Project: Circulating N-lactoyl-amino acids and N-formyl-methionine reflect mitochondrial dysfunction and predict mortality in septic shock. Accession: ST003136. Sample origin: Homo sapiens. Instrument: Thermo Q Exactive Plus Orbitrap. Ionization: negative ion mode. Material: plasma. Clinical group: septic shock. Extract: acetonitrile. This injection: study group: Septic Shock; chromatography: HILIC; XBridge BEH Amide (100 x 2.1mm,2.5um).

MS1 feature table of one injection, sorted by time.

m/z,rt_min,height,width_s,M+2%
250.949,3.18,2.4e5,9,-
92.026,3.18,1.7e5,15,-
252.946,3.18,1.6e5,7,-
322.989,3.18,1.5e5,7,-
324.987,3.18,1.4e5,7,-
627.037,3.18,1.4e5,11,-
226.049,3.18,1.3e5,14,-
581.241,3.18,1.3e5,29,-
337.041,3.18,1.3e5,7,-
149.987,3.18,1.1e5,11,-
233.045,3.18,1.1e5,5,-
319.063,3.18,1.0e5,7,-
443.076,3.18,9.6e4,6,-
215.015,3.18,9.6e4,14,-
134.047,3.18,9.4e4,33,-
191.011,3.18,8.2e4,14,-
262.621,3.18,7.6e4,10,-
356.140,3.18,6.9e4,6,-
335.080,3.18,6.2e4,6,-
363.109,3.18,5.3e4,15,-
228.046,3.18,4.9e4,6,-
85.030,3.20,9.0e5,14,-
171.008,3.20,8.9e5,7,-
170.997,3.20,8.2e5,12,-
150.887,3.20,7.0e5,13,-
294.994,3.20,6.4e5,14,-
173.005,3.20,3.2e5,14,-
99.020,3.20,2.3e5,29,-
290.920,3.20,2.0e5,8,-
96.977,3.20,1.8e5,9,-
202.072,3.20,1.8e5,9,-
110.025,3.20,1.7e5,24,-
293.998,3.20,1.5e5,14,-
261.008,3.20,1.1e5,15,-
245.026,3.20,8.4e4,10,-
200.057,3.20,7.2e4,8,-
333.061,3.20,6.7e4,6,-
83.014,3.20,6.0e4,7,-
140.035,3.20,4.9e4,10,-
111.020,3.22,6.8e5,9,-
149.046,3.22,5.1e5,14,-
122.976,3.22,4.0e5,16,-
178.043,3.22,3.9e5,12,-
112.012,3.22,3.0e5,10,-
245.140,3.22,3.0e5,13,-
177.972,3.22,2.9e5,10,-
112.047,3.22,2.6e5,6,-
195.088,3.22,2.4e5,12,-
280.037,3.22,2.3e5,9,-
147.030,3.22,2.2e5,13,-
152.940,3.22,2.0e5,9,-
281.115,3.22,1.9e5,9,-
79.958,3.22,1.8e5,12,-
178.040,3.22,1.7e5,11,-
248.097,3.22,1.6e5,15,-
132.900,3.22,1.5e5,18,-
112.046,3.22,1.4e5,8,-
476.182,3.22,1.3e5,13,-
178.064,3.22,1.2e5,9,-
314.060,3.22,1.2e5,15,-
222.034,3.22,1.0e5,13,-
333.997,3.22,1.0e5,7,-
351.030,3.22,9.9e4,10,-
168.858,3.22,9.2e4,13,-
136.028,3.22,8.8e4,8,-
236.093,3.22,7.3e4,8,-
281.020,3.22,7.3e4,7,-
227.104,3.22,7.2e4,28,-
797.963,3.22,6.5e4,14,-
186.041,3.24,9.1e5,12,-
136.892,3.24,8.1e5,19,-
152.884,3.24,8.1e5,13,-
239.040,3.24,3.5e5,8,-
159.030,3.24,3.4e5,16,-
208.845,3.24,2.8e5,12,-
311.071,3.24,2.7e5,14,-
154.881,3.24,2.6e5,12,-
453.177,3.24,2.3e5,12,-
284.775,3.24,2.0e5,13,-
93.010,3.24,1.6e5,240,-
110.036,3.24,1.5e5,10,-
115.004,3.24,1.2e5,29,-
271.192,3.24,8.8e4,13,-
154.937,3.24,8.7e4,8,-
135.971,3.24,8.1e4,18,-
293.073,3.24,7.0e4,5,-
87.020,3.24,6.3e4,17,-
269.140,3.24,6.3e4,11,-
200.093,3.24,5.4e4,7,-
268.801,3.26,5.9e5,12,-
211.061,3.26,4.7e5,12,-
448.307,3.26,4.3e5,8,-
333.171,3.26,3.8e5,15,-
257.078,3.26,3.1e5,9,-
349.033,3.26,2.9e5,12,-
179.048,3.26,2.9e5,9,-
181.042,3.26,2.6e5,12,-
179.019,3.26,1.9e5,13,-
142.015,3.26,1.6e5,14,-
342.734,3.26,1.1e5,9,-
484.284,3.26,1.1e5,10,-
173.057,3.26,1.0e5,14,-
279.160,3.26,1.0e5,12,-
137.892,3.26,9.6e4,16,-
300.068,3.26,8.9e4,13,-
196.048,3.26,7.9e4,15,-
440.139,3.26,7.8e4,10,-
224.819,3.26,7.3e4,11,-
386.716,3.26,7.2e4,9,-
296.617,3.26,7.0e4,12,-
271.083,3.26,6.8e4,12,-
173.040,3.26,6.0e4,7,-
313.057,3.28,8.8e5,14,-
96.970,3.28,8.7e5,10,-
71.014,3.28,6.8e5,15,-
98.025,3.28,6.5e5,33,-
267.109,3.28,6.4e5,10,-
113.049,3.28,5.8e5,10,-
270.798,3.28,4.1e5,12,-
210.842,3.28,4.1e5,12,-
266.804,3.28,3.9e5,12,-
257.151,3.28,3.9e5,13,-
98.967,3.28,3.5e5,13,-
135.895,3.28,3.0e5,18,-
267.135,3.28,2.5e5,14,-
212.840,3.28,2.5e5,10,-
326.760,3.28,2.0e5,12,-
171.043,3.28,2.0e5,9,-
181.057,3.28,1.8e5,10,-
796.960,3.28,1.8e5,14,-
291.112,3.28,1.7e5,14,-
291.076,3.28,1.6e5,10,-
162.023,3.28,1.6e5,14,-
286.772,3.28,1.4e5,13,-
195.103,3.28,1.4e5,13,-
282.778,3.28,1.4e5,12,-
272.796,3.28,1.3e5,12,-
313.120,3.28,1.3e5,13,-
371.105,3.28,1.3e5,14,-
275.036,3.28,1.1e5,13,-
398.105,3.28,1.0e5,13,-
271.041,3.28,9.9e4,14,-
207.088,3.28,9.6e4,10,-
226.817,3.28,9.6e4,11,-
77.040,3.28,9.4e4,10,-
384.719,3.28,8.6e4,6,-
92.051,3.28,8.4e4,9,-
257.044,3.28,8.4e4,12,-
506.995,3.28,8.0e4,12,-
250.093,3.28,7.8e4,9,-
361.151,3.28,7.8e4,15,-
210.041,3.28,7.7e4,13,-
344.731,3.28,7.4e4,12,-
344.157,3.28,7.4e4,23,-
330.754,3.28,7.3e4,8,-
132.046,3.28,7.3e4,9,-
353.056,3.28,7.2e4,12,-
240.028,3.28,6.8e4,8,-
167.837,3.28,6.7e4,16,-
262.060,3.28,6.5e4,8,-
488.193,3.28,6.0e4,10,-
191.108,3.28,5.8e4,11,-
160.040,3.28,5.7e4,8,-
236.106,3.28,5.7e4,8,-
199.007,3.28,5.5e4,15,-
199.002,3.28,5.0e4,8,-
123.902,3.28,4.9e4,26,-
263.064,3.30,7.9e5,14,-
161.009,3.30,7.1e5,15,-
465.249,3.30,4.7e5,15,-
108.902,3.30,4.1e5,20,-
178.026,3.30,3.0e5,13,-
367.009,3.30,2.9e5,9,-
265.061,3.30,2.8e5,13,-
279.099,3.30,2.6e5,12,-
477.104,3.30,1.9e5,15,-
261.087,3.30,1.8e5,8,-
249.088,3.30,1.6e5,16,-
257.176,3.30,1.6e5,10,-
145.014,3.30,1.5e5,16,-
292.071,3.30,1.5e5,10,-
328.757,3.30,1.4e5,12,-
182.028,3.30,1.3e5,15,-
260.114,3.30,1.3e5,15,-
341.124,3.30,1.2e5,10,-
200.129,3.30,1.1e5,13,-
229.039,3.30,1.1e5,10,-
297.098,3.30,1.1e5,20,-
385.151,3.30,9.6e4,13,-
301.052,3.30,9.3e4,14,-
166.861,3.30,9.1e4,12,-
137.061,3.30,9.0e4,13,-
371.067,3.30,8.6e4,9,-
186.077,3.30,8.2e4,14,-
169.834,3.30,8.0e4,15,-
231.028,3.30,8.0e4,15,-
140.986,3.30,7.8e4,14,-
112.066,3.30,7.5e4,7,-
443.257,3.30,7.3e4,16,-
288.770,3.30,6.3e4,8,-
342.078,3.30,6.2e4,10,-
178.035,3.30,6.0e4,25,-
259.027,3.30,5.9e4,14,-
273.008,3.30,5.7e4,9,-
376.095,3.30,5.6e4,13,-
501.227,3.30,5.4e4,12,-
567.317,3.30,5.1e4,13,-
373.102,3.30,5.1e4,18,-
444.674,3.30,4.3e4,7,-
147.066,3.32,6.5e5,10,-
113.024,3.32,5.4e5,16,-
188.093,3.32,3.8e5,15,-
180.067,3.32,3.7e5,14,-
222.077,3.32,3.5e5,13,-
230.013,3.32,3.3e5,15,-
80.917,3.32,2.9e5,12,-
78.919,3.32,2.8e5,12,-
258.992,3.32,2.5e5,15,-
343.995,3.32,1.6e5,18,-
225.065,3.32,1.5e5,8,-
149.025,3.32,1.4e5,9,-
158.939,3.32,1.4e5,16,-
149.072,3.32,1.4e5,10,-
132.868,3.32,1.2e5,36,-
386.066,3.32,1.2e5,16,-
383.135,3.32,1.1e5,14,-
208.062,3.32,8.4e4,15,-
324.763,3.32,8.0e4,12,-
347.038,3.32,8.0e4,5,-
200.986,3.32,7.9e4,9,-
352.994,3.32,7.7e4,18,-
238.109,3.32,6.1e4,20,-
165.031,3.32,4.8e4,6,-
82.030,3.32,4.8e4,21,-
246.044,3.34,7.0e5,13,-
119.050,3.34,5.2e5,14,-
671.064,3.34,4.7e5,13,-
135.045,3.34,4.7e5,13,-
158.003,3.34,4.0e5,12,-
245.013,3.34,3.6e5,15,-
200.035,3.34,3.5e5,9,-
220.971,3.34,3.3e5,16,-
199.038,3.34,3.3e5,7,-
110.899,3.34,2.7e5,21,-
447.094,3.34,2.7e5,10,-
174.964,3.34,2.1e5,9,-
293.176,3.34,2.0e5,15,-
172.098,3.34,2.0e5,12,-
94.030,3.34,1.7e5,13,-
202.032,3.34,1.5e5,8,-
439.161,3.34,1.2e5,15,-
277.096,3.34,1.2e5,10,-
214.997,3.34,1.1e5,15,-
164.840,3.34,1.1e5,12,-
443.211,3.34,1.0e5,8,-
201.035,3.34,9.5e4,6,-
329.153,3.34,9.3e4,15,-
176.961,3.34,7.9e4,9,-
291.084,3.34,6.7e4,13,-
96.960,3.34,6.6e4,11,-
95.953,3.34,6.0e4,12,-
209.934,3.34,4.3e4,11,-
677.355,3.34,4.3e4,21,-
252.942,3.36,4.5e5,25,-
163.040,3.36,4.1e5,13,-
495.297,3.36,3.5e5,20,-
315.042,3.36,3.4e5,20,-
167.002,3.36,1.8e5,21,-
312.909,3.36,1.7e5,36,-
321.001,3.36,1.4e5,9,-
222.968,3.36,1.2e5,19,-
220.062,3.36,1.2e5,12,-
134.038,3.36,1.1e5,11,-
166.984,3.36,1.0e5,17,-
251.945,3.36,9.6e4,23,-
277.090,3.36,8.9e4,9,-
278.975,3.36,8.7e4,8,-
287.087,3.36,8.7e4,12,-
325.051,3.36,8.1e4,13,-
253.942,3.36,7.6e4,25,-
221.102,3.36,6.9e4,9,-
132.946,3.36,4.3e4,19,-
346.093,3.38,6.3e5,8,34
208.935,3.38,5.7e5,9,-
310.116,3.38,4.8e5,9,-
330.919,3.38,4.4e5,13,37
509.276,3.38,3.6e5,15,-
323.054,3.38,2.1e5,8,-
367.055,3.38,2.1e5,8,-
210.932,3.38,2.0e5,12,-
254.939,3.38,1.7e5,24,-
329.923,3.38,9.4e4,13,-
314.906,3.38,9.1e4,11,-
331.078,3.38,8.9e4,8,-
155.046,3.38,5.5e4,17,-
236.928,3.38,4.8e4,8,-
258.921,3.40,2.5e5,22,-
385.029,3.40,1.5e5,8,-
282.052,3.40,1.4e5,8,-
234.931,3.40,1.1e5,24,-
180.972,3.40,9.4e4,8,-
276.932,3.40,8.9e4,22,-
172.958,3.40,7.9e4,18,-
232.029,3.40,5.6e4,6,-
259.921,3.40,5.0e4,17,-
70.265,3.40,4.9e4,7,-
387.026,3.40,4.8e4,6,-
199.171,3.40,4.6e4,19,-
257.925,3.42,6.2e4,20,-
114.031,3.44,3.6e5,10,-
276.055,3.44,1.3e5,11,-
187.020,3.44,1.3e5,11,-
253.020,3.44,1.1e5,14,-
162.042,3.44,7.7e4,13,-
367.966,3.46,4.4e5,7,-
185.022,3.46,3.2e5,13,-
193.014,3.46,2.3e5,10,-
97.005,3.46,1.9e5,10,-
736.939,3.46,1.2e5,17,-
195.011,3.46,8.2e4,10,-
158.034,3.46,5.3e4,6,-
235.049,3.46,4.4e4,6,-
137.036,3.48,3.3e5,10,-
248.024,3.48,2.5e5,12,-
293.055,3.48,2.0e5,10,38
257.078,3.48,1.7e5,10,-
689.252,3.48,6.1e4,14,-
108.022,3.48,4.2e4,12,-
107.050,3.50,3.1e5,31,-
151.040,3.52,8.9e5,27,-
506.995,3.52,4.8e4,6,-
599.321,3.54,1.3e5,6,-
429.958,3.54,8.5e4,9,-
200.951,3.54,7.4e4,22,-
413.105,3.54,5.3e4,7,-
619.289,3.56,4.9e5,6,11
411.108,3.56,1.8e5,9,-
597.305,3.56,1.6e5,5,-
199.954,3.56,1.2e5,23,-
283.012,3.56,5.4e4,6,-
152.058,3.56,4.4e4,5,-
164.836,3.58,5.6e5,4,-
595.289,3.58,2.1e5,5,-
344.157,3.58,1.7e5,7,-
332.077,3.58,1.2e5,9,-
280.052,3.58,5.4e4,6,-
581.241,3.58,5.3e4,6,-
296.100,3.58,4.6e4,15,-
302.928,3.58,4.6e4,12,-
278.055,3.60,1.4e5,9,-
204.030,3.60,1.0e5,9,-
216.030,3.60,8.2e4,7,-
356.176,3.62,2.1e5,8,-
349.665,3.62,1.4e5,5,-
156.067,3.62,1.1e5,44,-
319.167,3.62,6.2e4,5,-
287.091,3.62,5.0e4,7,-
118.059,3.62,4.4e4,16,-
333.171,3.64,3.7e5,8,-
262.621,3.64,2.4e5,7,-
352.994,3.64,2.4e5,7,-
293.066,3.64,2.2e5,10,-
197.958,3.64,2.0e5,24,-
526.248,3.64,8.4e4,6,-
295.063,3.64,8.2e4,6,-
138.988,3.64,6.4e4,11,-
352.155,3.64,5.8e4,8,-
195.811,3.66,8.0e5,5,-
139.985,3.66,5.2e5,8,-
199.805,3.66,4.9e5,5,-
350.089,3.66,4.0e5,6,-
252.088,3.66,2.7e5,7,-
167.035,3.66,1.9e5,11,-
140.047,3.66,1.4e5,16,-
144.970,3.66,1.3e5,24,-
335.102,3.66,1.1e5,8,-
127.051,3.68,8.2e5,4,-
611.380,3.68,4.7e5,6,-
233.045,3.68,4.5e5,12,-
89.970,3.68,2.6e5,25,-
72.993,3.68,2.4e5,42,-
134.013,3.68,2.0e5,9,-
98.036,3.68,1.7e5,11,-
122.025,3.68,1.2e5,66,-
277.096,3.68,1.0e5,17,-
138.056,3.68,1.0e5,14,-
476.183,3.68,9.3e4,8,-
99.926,3.68,8.4e4,24,-
267.035,3.68,8.3e4,12,-
106.923,3.68,8.1e4,16,-
108.920,3.68,6.7e4,23,-
217.062,3.68,5.3e4,13,-
72.943,3.70,6.8e5,23,-
70.946,3.70,6.2e5,22,-
140.976,3.70,4.4e5,25,-
168.030,3.70,4.2e5,7,-
126.031,3.70,4.0e5,16,-
142.973,3.70,3.9e5,25,-
363.165,3.70,3.7e5,6,-
87.973,3.70,3.5e5,25,-
